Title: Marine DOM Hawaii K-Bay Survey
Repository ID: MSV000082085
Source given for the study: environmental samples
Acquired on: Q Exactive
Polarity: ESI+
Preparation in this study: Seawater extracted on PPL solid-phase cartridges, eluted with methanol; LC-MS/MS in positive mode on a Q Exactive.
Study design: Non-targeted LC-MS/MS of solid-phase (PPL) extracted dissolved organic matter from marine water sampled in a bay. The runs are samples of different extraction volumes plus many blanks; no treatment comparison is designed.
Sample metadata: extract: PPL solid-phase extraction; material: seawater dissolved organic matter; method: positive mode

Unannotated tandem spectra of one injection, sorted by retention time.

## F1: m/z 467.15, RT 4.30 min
(83.049, 51) | (95.049, 52) | (111.044, 54) | (121.065, 43) | (125.060, 45)
(157.101, 45) | (243.102, 52) | (313.109, 40) | (341.138, 58) | (359.150, 50)
(369.134, 54) | (387.145, 67) | (391.141, 41) | (405.155, 53) | (415.139, 52)
(421.155, 42) | (431.133, 41) | (433.152, 100) | (447.346, 71) | (449.146, 54)
(450.179, 56) | (451.169, 61)

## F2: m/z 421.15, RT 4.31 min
(83.049, 10) | (93.070, 9) | (95.049, 13) | (99.044, 10) | (109.065, 11)
(111.044, 9) | (121.065, 10) | (147.080, 9) | (215.107, 11) | (241.123, 10)
(269.117, 9) | (311.126, 10) | (357.135, 16) | (358.130, 9) | (375.147, 10)
(386.164, 9) | (403.138, 22) | (403.182, 9) | (404.130, 20) | (404.179, 10)
(405.158, 12) | (421.148, 100)

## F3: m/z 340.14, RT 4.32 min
(161.096, 42) | (173.096, 44) | (175.075, 40) | (177.091, 38) | (189.091, 51)
(203.106, 52) | (217.086, 55) | (231.101, 64) | (248.092, 81) | (249.114, 38)
(259.096, 64) | (259.133, 44) | (266.102, 100) | (277.107, 82) | (277.144, 38)
(295.117, 47) | (305.102, 66) | (305.138, 62) | (322.130, 57) | (323.113, 78)
(323.151, 65) | (340.140, 80)

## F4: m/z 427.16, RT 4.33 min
(201.091, 35) | (215.107, 42) | (227.107, 37) | (243.102, 38) | (285.111, 41)
(287.127, 37) | (301.143, 48) | (303.122, 49) | (319.118, 36) | (329.138, 63)
(331.119, 38) | (347.112, 58) | (347.149, 72) | (357.134, 39) | (363.146, 39)
(365.119, 61) | (375.103, 47) | (375.146, 88) | (393.116, 93) | (393.156, 100)
(411.128, 44) | (411.176, 36)

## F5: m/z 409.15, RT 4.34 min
(215.107, 19) | (239.107, 19) | (241.122, 19) | (257.116, 18) | (283.133, 18)
(285.112, 20) | (299.128, 24) | (301.143, 16) | (311.127, 16) | (327.123, 21)
(329.138, 30) | (345.134, 22) | (346.132, 22) | (347.151, 21) | (357.135, 19)
(363.145, 18) | (373.128, 18) | (375.147, 27) | (391.138, 35) | (392.133, 31)
(393.159, 30) | (409.148, 100)

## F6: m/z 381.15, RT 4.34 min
(201.091, 24) | (215.107, 27) | (229.123, 24) | (243.102, 24) | (257.118, 26)
(271.132, 31) | (299.128, 29) | (301.143, 30) | (317.139, 42) | (318.136, 26)
(319.118, 26) | (336.146, 25) | (345.136, 27) | (346.132, 28) | (347.116, 32)
(347.148, 34) | (349.140, 27) | (350.121, 24) | (363.145, 49) | (364.139, 52)
(365.120, 29) | (381.154, 100)

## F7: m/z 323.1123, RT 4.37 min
(124.076, 16) | (185.096, 17) | (189.091, 17) | (199.111, 17) | (203.106, 17)
(215.107, 17) | (217.086, 19) | (217.122, 21) | (231.102, 18) | (231.139, 15)
(246.112, 16) | (259.131, 21) | (260.128, 16) | (277.105, 15) | (278.102, 15)
(291.134, 25) | (305.104, 21) | (305.139, 22) | (306.097, 19) | (306.134, 40)
(307.119, 19) | (323.112, 100)

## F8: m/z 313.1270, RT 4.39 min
(109.065, 23) | (119.086, 27) | (123.080, 27) | (133.101, 22) | (161.096, 26)
(163.133, 40) | (164.137, 40) | (175.075, 25) | (189.091, 30) | (203.107, 29)
(217.087, 26) | (233.118, 31) | (235.096, 27) | (249.111, 38) | (251.128, 24)
(261.112, 24) | (279.122, 42) | (282.097, 40) | (295.117, 25) | (296.115, 32)
(297.133, 56) | (313.125, 100)

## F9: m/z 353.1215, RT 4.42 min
(157.101, 26) | (187.111, 25) | (189.091, 30) | (201.091, 29) | (203.106, 24)
(215.107, 28) | (229.086, 23) | (229.122, 23) | (243.102, 25) | (273.112, 23)
(289.107, 27) | (289.143, 30) | (290.140, 24) | (291.123, 31) | (317.139, 24)
(319.118, 32) | (322.128, 24) | (335.112, 28) | (335.147, 27) | (336.145, 53)
(337.128, 40) | (353.121, 100)

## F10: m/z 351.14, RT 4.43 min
(171.117, 20) | (187.112, 16) | (199.112, 17) | (227.107, 18) | (241.123, 20)
(245.117, 21) | (259.134, 18) | (274.108, 16) | (287.128, 27) | (288.126, 16)
(292.119, 17) | (303.133, 28) | (305.139, 27) | (306.136, 24) | (315.123, 21)
(319.126, 23) | (320.111, 24) | (333.137, 35) | (334.130, 45) | (334.166, 23)
(335.150, 17) | (351.145, 100)

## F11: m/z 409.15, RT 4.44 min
(157.101, 15) | (173.096, 16) | (241.122, 19) | (257.117, 18) | (283.131, 16)
(285.111, 23) | (285.147, 14) | (299.126, 20) | (301.142, 15) | (303.122, 14)
(311.125, 14) | (327.121, 17) | (329.137, 28) | (345.133, 24) | (346.129, 17)
(347.148, 18) | (373.123, 16) | (375.146, 34) | (391.136, 29) | (392.130, 26)
(393.158, 24) | (409.147, 100)

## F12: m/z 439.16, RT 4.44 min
(83.049, 26) | (111.044, 27) | (227.107, 24) | (253.123, 28) | (257.117, 24)
(269.117, 27) | (299.127, 27) | (313.142, 25) | (315.121, 25) | (329.139, 26)
(341.139, 30) | (357.134, 28) | (359.149, 40) | (377.162, 26) | (387.146, 34)
(403.139, 24) | (405.107, 33) | (405.159, 52) | (421.152, 32) | (422.141, 26)
(423.174, 38) | (439.157, 100)

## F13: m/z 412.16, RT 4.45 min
(189.091, 41) | (201.091, 38) | (215.106, 42) | (243.100, 42) | (285.111, 51)
(285.148, 37) | (289.107, 44) | (303.123, 55) | (313.107, 37) | (313.143, 51)
(317.102, 51) | (331.117, 100) | (331.154, 49) | (335.113, 52) | (349.129, 99)
(359.111, 45) | (359.151, 54) | (377.123, 99) | (377.161, 77) | (395.129, 96)
(395.174, 39) | (412.159, 61)

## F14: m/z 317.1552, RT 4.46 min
(93.070, 1) | (95.085, 1) | (99.092, 1) | (107.086, 1) | (109.065, 1)
(111.044, 1) | (149.096, 1) | (163.076, 1) | (177.092, 1) | (179.070, 1)
(185.115, 15) | (186.118, 2) | (191.106, 1) | (193.086, 1) | (205.085, 1)
(223.096, 1) | (237.111, 1) | (251.091, 1) | (255.122, 1) | (265.108, 1)
(283.117, 1) | (317.156, 100)

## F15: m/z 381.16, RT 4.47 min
(173.096, 52) | (187.112, 44) | (215.107, 48) | (229.122, 59) | (243.101, 52)
(257.117, 57) | (271.132, 62) | (275.128, 49) | (299.128, 52) | (301.107, 44)
(301.143, 48) | (317.139, 64) | (318.136, 47) | (319.118, 52) | (345.134, 63)
(346.132, 51) | (347.112, 69) | (347.149, 75) | (363.145, 96) | (364.139, 100)
(365.119, 53) | (365.163, 66)

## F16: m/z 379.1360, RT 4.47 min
(95.049, 14) | (145.101, 13) | (201.091, 13) | (213.092, 13) | (241.123, 13)
(273.112, 15) | (287.128, 18) | (299.128, 13) | (303.133, 18) | (315.123, 19)
(316.121, 17) | (333.134, 23) | (334.168, 14) | (343.117, 13) | (345.133, 16)
(347.120, 16) | (361.130, 37) | (361.168, 16) | (362.121, 25) | (362.167, 24)
(363.147, 29) | (379.138, 100)

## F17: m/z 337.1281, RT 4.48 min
(105.070, 14) | (143.086, 14) | (145.101, 15) | (157.101, 18) | (159.117, 13)
(171.117, 13) | (185.096, 17) | (185.132, 13) | (187.111, 14) | (199.112, 16)
(203.107, 16) | (231.101, 20) | (245.116, 14) | (273.111, 19) | (291.123, 20)
(292.118, 21) | (292.151, 13) | (319.118, 25) | (319.155, 17) | (320.114, 24)
(320.150, 25) | (337.127, 100)

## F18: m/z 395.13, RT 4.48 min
(111.044, 18) | (157.101, 16) | (199.111, 17) | (211.112, 17) | (215.108, 16)
(241.123, 17) | (257.116, 19) | (269.117, 17) | (285.112, 17) | (313.143, 17)
(315.122, 24) | (315.159, 18) | (331.119, 20) | (333.134, 24) | (359.150, 18)
(361.128, 29) | (361.164, 18) | (377.120, 22) | (377.169, 20) | (378.158, 34)
(379.139, 38) | (395.131, 100)

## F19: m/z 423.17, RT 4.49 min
(95.049, 19) | (105.070, 18) | (109.065, 21) | (151.076, 21) | (211.112, 18)
(253.121, 18) | (257.117, 18) | (281.117, 19) | (299.127, 25) | (341.139, 20)
(343.120, 19) | (343.151, 21) | (345.135, 18) | (361.127, 24) | (377.160, 18)
(387.145, 25) | (389.118, 28) | (389.168, 22) | (405.164, 24) | (406.152, 35)
(407.127, 31) | (423.170, 100)

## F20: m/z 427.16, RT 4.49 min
(157.101, 42) | (201.092, 41) | (215.106, 46) | (243.102, 41) | (257.116, 50)
(301.106, 47) | (301.142, 52) | (303.122, 40) | (311.127, 41) | (319.118, 45)
(329.138, 72) | (331.118, 42) | (347.112, 63) | (347.149, 91) | (357.133, 42)
(365.120, 57) | (365.163, 43) | (375.101, 44) | (375.145, 100) | (393.109, 94)
(393.161, 99) | (411.174, 52)

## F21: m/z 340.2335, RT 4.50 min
(159.117, 47) | (161.096, 50) | (163.133, 98) | (173.096, 51) | (175.076, 46)
(189.091, 65) | (203.106, 63) | (217.086, 72) | (217.122, 48) | (231.102, 76)
(235.096, 45) | (259.097, 65) | (259.133, 54) | (263.090, 45) | (277.107, 100)
(277.143, 54) | (295.117, 56) | (305.101, 78) | (305.137, 82) | (322.129, 63)
(323.112, 84) | (323.150, 71)

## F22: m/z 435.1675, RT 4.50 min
(83.049, 14) | (95.049, 13) | (109.065, 15) | (111.044, 13) | (119.086, 13)
(141.054, 12) | (155.071, 12) | (157.101, 14) | (159.081, 12) | (199.112, 14)
(215.107, 13) | (311.127, 14) | (358.133, 12) | (371.152, 18) | (399.147, 18)
(400.138, 12) | (403.145, 12) | (404.136, 13) | (417.161, 23) | (418.149, 25)
(419.133, 12) | (435.172, 100)

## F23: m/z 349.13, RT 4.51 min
(83.049, 14) | (95.049, 15) | (109.065, 14) | (171.117, 16) | (187.111, 12)
(201.091, 16) | (215.107, 17) | (229.122, 14) | (243.100, 17) | (257.118, 15)
(285.112, 13) | (285.149, 12) | (303.125, 16) | (304.123, 13) | (305.148, 18)
(313.143, 13) | (317.114, 13) | (331.120, 21) | (331.156, 20) | (332.113, 14)
(332.152, 25) | (349.128, 100)

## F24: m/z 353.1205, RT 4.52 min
(173.096, 20) | (187.112, 24) | (189.091, 23) | (201.091, 21) | (203.106, 20)
(215.107, 30) | (217.122, 20) | (229.122, 21) | (245.117, 21) | (273.111, 21)
(289.108, 28) | (289.143, 23) | (291.122, 24) | (307.118, 20) | (317.139, 24)
(319.118, 26) | (322.128, 22) | (335.115, 24) | (335.147, 29) | (336.145, 42)
(337.128, 33) | (353.121, 100)

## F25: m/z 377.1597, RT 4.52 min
(83.049, 16) | (95.049, 15) | (109.065, 18) | (123.081, 16) | (135.080, 16)
(145.101, 14) | (147.081, 15) | (157.101, 14) | (167.070, 15) | (185.096, 17)
(189.091, 16) | (313.107, 18) | (313.144, 21) | (314.138, 15) | (331.155, 16)
(332.152, 18) | (341.140, 14) | (345.144, 14) | (359.115, 17) | (359.155, 23)
(360.147, 30) | (377.161, 100)

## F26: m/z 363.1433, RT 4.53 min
(95.049, 12) | (105.070, 12) | (107.085, 12) | (109.065, 13) | (111.044, 15)
(119.086, 16) | (157.101, 14) | (161.096, 11) | (171.117, 14) | (173.096, 13)
(211.112, 11) | (229.123, 12) | (257.116, 11) | (271.133, 14) | (299.128, 16)
(303.126, 11) | (317.140, 18) | (318.135, 17) | (345.137, 25) | (346.131, 25)
(346.168, 17) | (363.145, 100)

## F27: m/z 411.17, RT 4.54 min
(215.107, 29) | (227.108, 33) | (229.122, 29) | (241.123, 31) | (243.102, 28)
(269.117, 29) | (273.113, 31) | (285.112, 31) | (303.122, 30) | (329.138, 38)
(331.117, 39) | (331.155, 32) | (347.151, 31) | (349.129, 44) | (359.149, 43)
(375.147, 30) | (377.123, 54) | (377.161, 51) | (393.160, 29) | (394.152, 41)
(395.127, 44) | (411.167, 100)

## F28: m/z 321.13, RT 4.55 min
(84.045, 68) | (97.065, 41) | (119.085, 42) | (121.065, 39) | (145.101, 58)
(151.075, 43) | (157.101, 46) | (159.117, 43) | (160.097, 100) | (161.097, 42)
(171.117, 38) | (173.096, 48) | (187.112, 39) | (201.091, 48) | (215.107, 57)
(229.122, 72) | (257.117, 58) | (275.129, 65) | (276.125, 58) | (303.127, 88)
(304.118, 87) | (304.155, 73)

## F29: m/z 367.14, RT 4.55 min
(171.117, 18) | (187.112, 21) | (199.112, 17) | (201.091, 21) | (215.107, 23)
(229.122, 26) | (257.117, 20) | (259.133, 18) | (275.128, 19) | (285.112, 17)
(287.128, 23) | (289.107, 17) | (303.123, 33) | (305.138, 26) | (321.134, 20)
(331.117, 19) | (333.133, 37) | (349.131, 32) | (350.123, 22) | (350.165, 21)
(351.145, 40) | (367.138, 100)

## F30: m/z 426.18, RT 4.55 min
(83.049, 33) | (109.065, 29) | (111.044, 32) | (229.122, 35) | (231.102, 30)
(239.108, 30) | (243.102, 34) | (257.117, 42) | (271.131, 32) | (285.112, 47)
(299.127, 53) | (303.122, 41) | (317.139, 46) | (327.123, 52) | (331.118, 39)
(345.133, 79) | (349.129, 40) | (363.146, 80) | (373.126, 67) | (391.138, 100)
(409.149, 70) | (426.180, 53)

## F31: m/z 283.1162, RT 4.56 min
(101.060, 48) | (105.070, 26) | (107.086, 26) | (109.065, 27) | (119.086, 26)
(133.101, 29) | (135.080, 30) | (145.101, 27) | (149.096, 28) | (161.096, 28)
(163.075, 28) | (175.112, 26) | (177.091, 39) | (191.107, 33) | (205.085, 34)
(219.102, 52) | (237.111, 30) | (265.106, 37) | (265.142, 26) | (266.139, 49)
(267.122, 34) | (283.115, 100)

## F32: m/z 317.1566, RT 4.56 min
(185.115, 16) | (186.118, 2) | (255.122, 1) | (283.117, 1) | (317.157, 100)

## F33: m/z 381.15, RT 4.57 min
(109.065, 21) | (157.101, 21) | (201.091, 20) | (215.108, 26) | (229.123, 26)
(239.108, 20) | (257.117, 26) | (271.133, 21) | (299.127, 20) | (301.143, 32)
(317.139, 35) | (318.137, 21) | (319.118, 21) | (345.134, 28) | (346.133, 21)
(347.112, 23) | (347.150, 38) | (363.146, 40) | (364.140, 36) | (365.121, 24)
(365.163, 26) | (381.154, 100)

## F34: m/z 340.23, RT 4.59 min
(109.065, 52) | (145.101, 55) | (163.133, 82) | (173.096, 57) | (175.075, 49)
(189.091, 73) | (203.106, 53) | (217.086, 69) | (231.101, 72) | (245.081, 48)
(245.117, 56) | (259.096, 53) | (259.132, 55) | (263.090, 53) | (277.107, 99)
(277.143, 51) | (295.115, 52) | (305.101, 67) | (305.137, 97) | (322.129, 64)
(323.113, 100) | (323.150, 88)

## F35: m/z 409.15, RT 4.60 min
(173.096, 20) | (215.108, 20) | (241.122, 19) | (257.117, 21) | (271.132, 19)
(283.132, 22) | (285.112, 19) | (299.128, 18) | (301.143, 21) | (327.122, 27)
(329.138, 26) | (345.134, 27) | (347.151, 20) | (357.134, 25) | (363.145, 20)
(373.127, 26) | (375.145, 37) | (391.140, 31) | (392.130, 24) | (392.178, 20)
(393.157, 37) | (409.147, 100)

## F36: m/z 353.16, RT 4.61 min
(157.101, 32) | (159.080, 31) | (173.096, 30) | (189.091, 29) | (201.091, 33)
(215.107, 37) | (229.122, 34) | (243.101, 29) | (261.112, 29) | (273.112, 34)
(289.108, 33) | (289.144, 38) | (307.118, 33) | (317.139, 36) | (319.118, 41)
(319.155, 33) | (322.126, 30) | (335.111, 37) | (335.150, 38) | (336.146, 61)
(337.129, 42) | (353.159, 100)

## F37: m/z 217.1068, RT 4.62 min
(83.049, 19) | (85.065, 4) | (87.044, 3) | (89.060, 15) | (101.060, 15)
(111.044, 71) | (112.047, 5) | (113.060, 4) | (127.075, 5) | (129.055, 23)
(155.070, 100) | (156.074, 11) | (173.081, 93) | (174.084, 11) | (183.102, 3)
(199.096, 10) | (201.112, 4) | (217.107, 68)

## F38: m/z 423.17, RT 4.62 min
(147.081, 18) | (171.117, 19) | (215.107, 19) | (227.106, 19) | (229.123, 19)
(241.123, 20) | (257.118, 20) | (299.127, 22) | (341.138, 24) | (343.155, 19)
(359.152, 28) | (361.124, 20) | (361.167, 20) | (378.157, 18) | (387.144, 18)
(389.116, 27) | (389.167, 26) | (405.160, 32) | (406.149, 41) | (407.134, 21)
(407.181, 19) | (423.169, 100)

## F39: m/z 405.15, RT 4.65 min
(83.049, 11) | (95.049, 14) | (109.065, 11) | (119.086, 11) | (121.065, 14)
(123.081, 10) | (133.065, 10) | (137.060, 10) | (161.096, 11) | (163.075, 13)
(175.076, 12) | (189.091, 12) | (201.092, 11) | (215.107, 9) | (293.101, 10)
(341.140, 17) | (353.121, 10) | (359.151, 12) | (360.147, 11) | (387.148, 21)
(388.139, 21) | (405.155, 100)

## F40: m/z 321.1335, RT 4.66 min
(119.085, 15) | (125.060, 17) | (131.086, 16) | (145.101, 21) | (151.076, 17)
(157.101, 21) | (159.080, 15) | (159.117, 16) | (160.097, 27) | (171.117, 20)
(173.096, 17) | (187.112, 21) | (215.107, 24) | (229.122, 20) | (257.117, 19)
(262.108, 16) | (275.129, 28) | (276.125, 22) | (303.126, 26) | (304.120, 24)
(304.151, 21) | (321.133, 100)

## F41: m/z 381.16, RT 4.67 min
(171.117, 50) | (173.096, 54) | (199.112, 50) | (203.107, 54) | (215.107, 55)
(229.123, 63) | (255.138, 49) | (257.116, 65) | (271.133, 63) | (299.128, 63)
(301.143, 70) | (303.123, 53) | (317.139, 89) | (318.137, 54) | (319.119, 51)
(345.134, 73) | (347.112, 51) | (347.150, 78) | (363.146, 100) | (364.138, 99)
(365.118, 51) | (365.163, 77)

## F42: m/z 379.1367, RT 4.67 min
(157.101, 16) | (189.091, 16) | (211.112, 18) | (227.108, 22) | (229.121, 16)
(241.122, 21) | (243.138, 17) | (269.117, 17) | (271.132, 17) | (273.112, 17)
(287.128, 17) | (301.107, 18) | (315.122, 34) | (316.120, 19) | (317.139, 18)
(333.132, 25) | (361.130, 37) | (361.169, 17) | (362.119, 25) | (362.167, 30)
(363.144, 21) | (379.138, 100)

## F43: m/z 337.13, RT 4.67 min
(157.101, 19) | (159.117, 19) | (173.096, 19) | (189.091, 20) | (215.107, 18)
(217.122, 19) | (227.107, 20) | (229.122, 20) | (231.101, 23) | (245.116, 19)
(273.113, 24) | (273.147, 23) | (291.123, 26) | (292.120, 22) | (301.143, 21)
(306.096, 18) | (319.119, 32) | (319.157, 21) | (320.114, 29) | (320.151, 55)
(321.132, 21) | (337.127, 100)

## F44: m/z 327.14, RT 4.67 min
(119.085, 24) | (161.096, 29) | (175.076, 21) | (189.091, 30) | (203.107, 29)
(231.101, 26) | (245.118, 22) | (247.096, 21) | (247.133, 23) | (249.112, 27)
(250.107, 27) | (263.128, 33) | (265.106, 23) | (291.122, 27) | (293.102, 28)
(293.138, 37) | (296.112, 42) | (309.133, 26) | (310.130, 34) | (311.115, 28)
(311.143, 29) | (327.141, 100)

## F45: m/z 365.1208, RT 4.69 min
(157.101, 22) | (171.117, 23) | (173.096, 20) | (199.112, 18) | (213.128, 21)
(227.107, 26) | (241.123, 24) | (283.132, 18) | (287.128, 20) | (301.111, 21)
(301.141, 24) | (302.142, 18) | (303.123, 18) | (320.151, 18) | (329.138, 34)
(333.143, 19) | (343.113, 28) | (347.110, 25) | (347.152, 35) | (348.146, 45)
(349.129, 22) | (365.121, 100)

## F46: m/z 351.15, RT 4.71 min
(157.101, 23) | (173.096, 20) | (199.112, 23) | (217.122, 20) | (227.107, 25)
(241.123, 24) | (243.138, 21) | (245.116, 21) | (259.134, 20) | (273.114, 21)
(287.128, 38) | (288.125, 20) | (301.119, 24) | (305.139, 29) | (306.135, 26)
(315.123, 26) | (319.129, 22) | (320.113, 25) | (333.136, 42) | (334.130, 45)
(334.167, 26) | (351.145, 100)

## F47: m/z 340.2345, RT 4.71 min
(99.044, 50) | (119.085, 50) | (138.091, 91) | (145.101, 52) | (163.133, 72)
(189.091, 59) | (203.107, 71) | (217.087, 61) | (217.123, 56) | (231.102, 72)
(235.096, 50) | (249.111, 58) | (259.098, 55) | (259.133, 54) | (263.090, 56)
(277.108, 84) | (277.139, 65) | (305.101, 56) | (305.138, 87) | (322.129, 67)
(323.112, 100) | (323.150, 90)

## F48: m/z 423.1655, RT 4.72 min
(213.091, 21) | (215.108, 21) | (239.108, 22) | (253.122, 22) | (271.131, 21)
(285.112, 21) | (297.148, 22) | (299.128, 28) | (341.139, 27) | (343.154, 30)
(359.152, 24) | (360.149, 21) | (361.167, 23) | (387.145, 24) | (388.140, 21)
(389.116, 28) | (389.167, 27) | (405.157, 30) | (406.151, 38) | (407.125, 30)
(407.173, 22) | (423.169, 100)

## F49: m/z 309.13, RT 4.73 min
(119.085, 23) | (124.076, 25) | (133.101, 23) | (157.101, 24) | (159.117, 24)
(175.112, 24) | (189.091, 26) | (199.111, 23) | (203.106, 40) | (217.122, 28)
(231.102, 21) | (245.117, 34) | (246.114, 29) | (263.127, 30) | (264.123, 30)
(273.112, 21) | (278.102, 22) | (291.124, 39) | (292.119, 56) | (292.155, 26)
(293.140, 22) | (309.133, 100)

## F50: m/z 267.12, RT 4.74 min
(95.049, 27) | (105.070, 37) | (119.086, 49) | (133.101, 40) | (145.101, 30)
(147.081, 36) | (161.096, 56) | (165.091, 27) | (175.076, 30) | (175.112, 34)
(189.091, 38) | (203.070, 35) | (203.106, 42) | (207.101, 32) | (208.097, 41)
(221.116, 38) | (222.112, 49) | (236.092, 37) | (249.112, 51) | (250.108, 58)
(250.142, 29) | (267.121, 100)

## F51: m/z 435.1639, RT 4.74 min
(95.049, 18) | (99.044, 16) | (107.085, 14) | (109.065, 18) | (119.085, 13)
(131.086, 13) | (137.060, 12) | (159.081, 16) | (163.075, 13) | (173.097, 12)
(175.075, 14) | (189.092, 12) | (215.107, 13) | (255.138, 12) | (269.118, 14)
(371.149, 20) | (390.157, 14) | (399.147, 14) | (401.122, 13) | (417.159, 24)
(418.148, 20) | (435.170, 100)

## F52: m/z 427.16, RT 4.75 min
(159.080, 33) | (227.107, 34) | (241.123, 37) | (257.116, 35) | (269.117, 36)
(285.112, 38) | (287.128, 44) | (301.106, 33) | (301.143, 45) | (319.118, 34)
(329.138, 53) | (333.133, 39) | (347.112, 40) | (347.150, 77) | (365.116, 33)
(365.164, 45) | (375.144, 81) | (392.132, 33) | (393.116, 50) | (393.158, 100)
(411.128, 38) | (411.175, 46)

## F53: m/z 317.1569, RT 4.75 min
(185.115, 15) | (186.118, 1) | (255.122, 1) | (283.115, 1) | (317.157, 100)

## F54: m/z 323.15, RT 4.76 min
(119.086, 25) | (145.101, 28) | (157.102, 28) | (161.096, 27) | (171.117, 30)
(173.096, 29) | (185.097, 30) | (189.091, 27) | (217.087, 26) | (217.122, 30)
(231.102, 33) | (241.123, 28) | (245.115, 27) | (259.133, 39) | (277.106, 26)
(287.128, 26) | (291.135, 34) | (292.117, 34) | (305.102, 26) | (305.140, 44)
(306.134, 54) | (323.150, 100)

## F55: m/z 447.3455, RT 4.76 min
(83.049, 71) | (95.049, 96) | (97.065, 57) | (99.044, 61) | (109.065, 63)
(111.044, 64) | (123.080, 58) | (125.060, 67) | (135.080, 57) | (151.076, 57)
(155.070, 69) | (163.076, 61) | (167.071, 69) | (213.091, 65) | (335.112, 60)
(349.129, 68) | (367.139, 100) | (381.118, 58) | (413.142, 68) | (429.163, 70)
(430.152, 62) | (447.346, 93)

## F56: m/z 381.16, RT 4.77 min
(173.096, 49) | (199.112, 47) | (203.107, 46) | (211.112, 45) | (215.107, 49)
(229.123, 67) | (243.139, 47) | (257.117, 71) | (271.133, 70) | (299.128, 57)
(301.143, 85) | (317.138, 84) | (319.154, 53) | (329.139, 59) | (335.150, 46)
(345.134, 70) | (347.112, 45) | (347.150, 71) | (363.144, 100) | (364.138, 82)
(365.120, 57) | (365.162, 84)

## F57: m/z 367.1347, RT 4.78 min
(171.116, 23) | (173.096, 23) | (201.091, 22) | (215.107, 29) | (229.123, 25)
(243.101, 23) | (257.117, 27) | (262.108, 22) | (275.128, 23) | (285.111, 22)
(287.127, 43) | (303.123, 42) | (305.138, 31) | (321.132, 29) | (331.117, 25)
(333.133, 45) | (336.108, 34) | (349.129, 35) | (350.123, 28) | (350.164, 28)
(351.144, 46) | (367.137, 100)

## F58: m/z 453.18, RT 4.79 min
(215.107, 17) | (227.106, 17) | (239.108, 18) | (241.123, 20) | (269.118, 17)
(271.132, 20) | (311.126, 17) | (329.138, 17) | (345.134, 18) | (355.154, 19)
(371.148, 19) | (373.123, 21) | (373.167, 21) | (391.133, 23) | (401.164, 20)
(419.125, 35) | (419.184, 20) | (435.167, 17) | (436.165, 18) | (437.135, 23)
(447.347, 28) | (453.176, 100)

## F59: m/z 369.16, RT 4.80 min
(89.060, 55) | (163.133, 64) | (203.107, 47) | (217.122, 53) | (227.106, 43)
(231.101, 49) | (245.117, 58) | (259.132, 44) | (271.132, 43) | (287.127, 47)
(289.107, 49) | (289.143, 76) | (305.138, 62) | (307.117, 58) | (317.138, 61)
(333.133, 51) | (335.111, 91) | (335.149, 100) | (351.144, 45) | (352.141, 64)
(353.122, 67) | (353.161, 66)

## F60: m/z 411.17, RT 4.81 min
(227.107, 57) | (241.123, 45) | (285.148, 47) | (287.127, 59) | (301.106, 41)
(313.143, 54) | (315.122, 42) | (331.119, 55) | (331.151, 46) | (347.150, 57)
(348.150, 41) | (349.128, 66) | (349.166, 42) | (359.112, 47) | (359.149, 50)
(375.145, 44) | (377.122, 73) | (377.160, 100) | (393.158, 51) | (394.150, 52)
(395.126, 61) | (395.179, 56)

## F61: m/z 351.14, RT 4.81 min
(109.065, 17) | (157.101, 21) | (159.081, 17) | (161.096, 18) | (171.117, 22)
(173.095, 19) | (187.112, 16) | (199.112, 22) | (213.127, 17) | (217.122, 18)
(241.123, 20) | (245.116, 17) | (273.113, 20) | (287.128, 32) | (288.126, 18)
(305.138, 22) | (315.122, 17) | (320.113, 17) | (333.135, 31) | (334.130, 31)
(334.167, 19) | (351.144, 100)

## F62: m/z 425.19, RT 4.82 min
(83.049, 35) | (227.107, 38) | (239.109, 39) | (243.102, 35) | (269.118, 35)
(283.133, 49) | (299.128, 49) | (301.106, 37) | (317.139, 44) | (327.122, 40)
(329.139, 36) | (345.134, 71) | (361.128, 38) | (363.143, 63) | (373.128, 75)
(390.165, 37) | (391.136, 100) | (391.177, 36) | (407.126, 40) | (408.176, 37)
(409.147, 75) | (425.185, 91)

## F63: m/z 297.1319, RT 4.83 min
(105.070, 40) | (107.086, 38) | (119.086, 55) | (133.101, 38) | (145.101, 40)
(149.096, 37) | (159.080, 37) | (163.076, 42) | (173.096, 54) | (177.091, 48)
(191.107, 59) | (205.085, 37) | (205.122, 47) | (215.107, 37) | (219.104, 47)
(233.117, 60) | (263.128, 43) | (266.102, 52) | (279.122, 73) | (280.119, 52)
(281.139, 52) | (297.131, 100)
